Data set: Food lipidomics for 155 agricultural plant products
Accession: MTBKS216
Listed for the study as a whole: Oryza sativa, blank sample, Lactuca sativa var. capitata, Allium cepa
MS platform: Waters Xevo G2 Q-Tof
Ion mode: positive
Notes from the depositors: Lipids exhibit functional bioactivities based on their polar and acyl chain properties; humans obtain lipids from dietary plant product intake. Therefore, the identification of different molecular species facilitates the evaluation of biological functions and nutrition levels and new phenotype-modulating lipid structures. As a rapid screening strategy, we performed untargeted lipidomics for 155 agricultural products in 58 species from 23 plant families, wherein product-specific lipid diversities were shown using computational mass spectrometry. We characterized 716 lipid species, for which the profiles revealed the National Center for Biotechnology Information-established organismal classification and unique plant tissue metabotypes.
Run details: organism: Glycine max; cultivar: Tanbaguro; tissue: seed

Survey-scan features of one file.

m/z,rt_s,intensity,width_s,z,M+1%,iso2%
167.100,88,9.3e2,3,-,-,-
211.101,88,6.0e2,4,-,-,-
234.138,88,5.8e2,2,-,-,-
134.119,88,5.7e2,2,-,-,-
246.171,89,1.0e3,4,-,-,-
146.979,89,8.3e2,3,-,-,-
241.138,89,8.0e2,3,-,-,-
109.102,89,6.0e2,2,-,-,-
139.111,89,5.8e2,2,-,-,-
165.090,89,5.6e2,3,-,-,-
141.092,89,1.4e3,9,-,-,-
253.180,89,7.1e2,6,-,-,-
271.153,89,7.0e2,3,-,-,-
281.245,89,7.0e2,1,-,-,-
278.223,89,5.8e2,2,-,-,-
225.151,89,5.4e2,4,-,-,-
319.226,89,1.5e3,3,-,-,-
244.158,89,8.1e2,1,-,-,-
179.104,89,7.0e2,7,-,-,-
269.178,89,5.8e2,8,-,-,-
239.130,90,9.2e2,5,-,-,-
223.098,90,6.0e2,3,-,-,-
197.154,90,5.4e2,8,-,-,-
269.248,90,1.7e3,27,1,30,-
155.109,90,1.5e3,3,-,-,-
179.140,90,1.1e3,3,-,-,-
171.139,90,9.9e2,2,-,-,-
518.330,90,7.6e2,2,-,-,-
195.141,90,7.0e2,7,-,-,-
181.088,90,5.9e2,11,-,-,-
211.096,90,1.1e3,3,-,-,-
267.159,90,8.8e2,1,-,-,-
283.147,90,7.9e2,2,-,-,-
362.219,90,6.3e2,2,-,-,-
223.167,90,6.0e2,2,-,-,-
275.251,90,5.9e2,2,-,-,-
280.161,91,1.0e3,6,-,-,-
267.122,91,9.6e2,2,-,-,-
209.121,91,7.7e2,1,-,-,-
239.151,91,7.6e2,1,-,-,-
